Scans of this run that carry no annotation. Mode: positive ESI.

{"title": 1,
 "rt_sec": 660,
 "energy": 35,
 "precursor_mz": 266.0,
 "masses": [249.2],
 "heights": [100]}

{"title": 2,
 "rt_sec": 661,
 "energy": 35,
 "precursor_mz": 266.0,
 "masses": [249.0],
 "heights": [100]}

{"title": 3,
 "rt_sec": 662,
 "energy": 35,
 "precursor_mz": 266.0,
 "masses": [249.2],
 "heights": [100]}

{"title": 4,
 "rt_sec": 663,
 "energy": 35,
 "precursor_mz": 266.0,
 "masses": [249.1],
 "heights": [100]}

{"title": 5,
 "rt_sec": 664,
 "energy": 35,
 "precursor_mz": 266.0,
 "masses": [249.0],
 "heights": [100]}

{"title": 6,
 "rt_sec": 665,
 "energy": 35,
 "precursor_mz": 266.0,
 "masses": [249.0],
 "heights": [100]}

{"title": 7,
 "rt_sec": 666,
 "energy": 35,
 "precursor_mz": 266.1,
 "masses": [249.0],
 "heights": [100]}

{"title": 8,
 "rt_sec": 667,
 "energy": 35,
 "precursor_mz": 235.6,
 "masses": [86.0,87.1,219.0],
 "heights": [100,5,4]}

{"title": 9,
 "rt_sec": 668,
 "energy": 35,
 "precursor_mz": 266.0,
 "masses": [249.1],
 "heights": [100]}

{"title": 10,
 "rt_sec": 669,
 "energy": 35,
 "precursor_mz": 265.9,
 "masses": [249.1],
 "heights": [100]}

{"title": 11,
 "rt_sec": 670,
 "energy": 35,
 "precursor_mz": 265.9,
 "masses": [249.1],
 "heights": [100]}

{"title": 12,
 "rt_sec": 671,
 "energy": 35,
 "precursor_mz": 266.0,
 "masses": [249.1],
 "heights": [100]}

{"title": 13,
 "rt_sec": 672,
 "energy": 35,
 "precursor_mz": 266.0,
 "masses": [249.0],
 "heights": [100]}

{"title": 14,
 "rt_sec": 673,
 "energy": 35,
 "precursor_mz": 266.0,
 "masses": [249.0],
 "heights": [100]}

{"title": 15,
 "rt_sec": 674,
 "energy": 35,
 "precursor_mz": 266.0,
 "masses": [249.0],
 "heights": [100]}

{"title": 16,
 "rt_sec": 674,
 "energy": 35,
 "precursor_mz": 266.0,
 "masses": [249.1],
 "heights": [100]}

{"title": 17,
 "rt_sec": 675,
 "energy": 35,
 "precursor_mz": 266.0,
 "masses": [249.0],
 "heights": [100]}

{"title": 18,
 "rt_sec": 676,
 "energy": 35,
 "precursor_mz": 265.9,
 "masses": [249.2],
 "heights": [100]}

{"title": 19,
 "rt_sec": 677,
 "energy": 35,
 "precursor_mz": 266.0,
 "masses": [249.1],
 "heights": [100]}

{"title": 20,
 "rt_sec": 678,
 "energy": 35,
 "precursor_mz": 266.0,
 "masses": [249.0],
 "heights": [100]}

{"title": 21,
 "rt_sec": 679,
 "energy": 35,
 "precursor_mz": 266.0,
 "masses": [249.1],
 "heights": [100]}

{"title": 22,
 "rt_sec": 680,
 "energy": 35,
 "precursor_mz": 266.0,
 "masses": [249.0],
 "heights": [100]}

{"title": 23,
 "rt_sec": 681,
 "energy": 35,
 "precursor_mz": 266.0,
 "masses": [249.0],
 "heights": [100]}

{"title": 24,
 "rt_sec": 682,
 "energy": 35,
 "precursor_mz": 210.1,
 "masses": [174.9,192.9,194.0],
 "heights": [6,100,4]}

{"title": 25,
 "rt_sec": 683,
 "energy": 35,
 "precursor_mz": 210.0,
 "masses": [174.9,192.9,194.0],
 "heights": [7,100,5]}

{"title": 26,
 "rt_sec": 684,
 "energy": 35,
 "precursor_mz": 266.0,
 "masses": [249.1],
 "heights": [100]}

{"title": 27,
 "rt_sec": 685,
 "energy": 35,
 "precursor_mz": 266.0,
 "masses": [249.0],
 "heights": [100]}

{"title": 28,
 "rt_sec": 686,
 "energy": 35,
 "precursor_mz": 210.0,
 "masses": [175.0,192.9,194.0],
 "heights": [7,100,4]}

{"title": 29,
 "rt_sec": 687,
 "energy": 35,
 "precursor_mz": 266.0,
 "masses": [249.0],
 "heights": [100]}

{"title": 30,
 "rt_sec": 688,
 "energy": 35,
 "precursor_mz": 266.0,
 "masses": [249.0],
 "heights": [100]}

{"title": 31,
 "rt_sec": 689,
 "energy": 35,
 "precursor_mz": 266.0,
 "masses": [249.1],
 "heights": [100]}

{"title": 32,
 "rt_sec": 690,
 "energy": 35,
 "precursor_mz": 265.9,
 "masses": [249.0],
 "heights": [100]}

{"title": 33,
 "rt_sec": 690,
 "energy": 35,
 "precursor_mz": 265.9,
 "masses": [249.0],
 "heights": [100]}

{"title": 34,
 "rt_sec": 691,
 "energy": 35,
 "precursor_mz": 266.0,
 "masses": [249.1],
 "heights": [100]}

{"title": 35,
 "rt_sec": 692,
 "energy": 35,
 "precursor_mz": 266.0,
 "masses": [249.0],
 "heights": [100]}

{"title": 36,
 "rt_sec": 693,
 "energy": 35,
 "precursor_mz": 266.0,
 "masses": [249.2],
 "heights": [100]}

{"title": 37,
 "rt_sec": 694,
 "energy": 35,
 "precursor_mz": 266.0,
 "masses": [249.1],
 "heights": [100]}

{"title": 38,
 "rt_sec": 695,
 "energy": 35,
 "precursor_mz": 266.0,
 "masses": [249.0],
 "heights": [100]}

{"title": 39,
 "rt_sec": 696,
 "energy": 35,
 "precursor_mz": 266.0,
 "masses": [249.1],
 "heights": [100]}

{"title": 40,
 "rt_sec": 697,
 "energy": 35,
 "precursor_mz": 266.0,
 "masses": [249.1],
 "heights": [100]}

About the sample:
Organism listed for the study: Lotus japonicus
Mass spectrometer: LTQ-FT (Thermo Fisher Scientific)
Run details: tissue: stem; organism: Lotus japonicus; ecotype: B-129
Dataset: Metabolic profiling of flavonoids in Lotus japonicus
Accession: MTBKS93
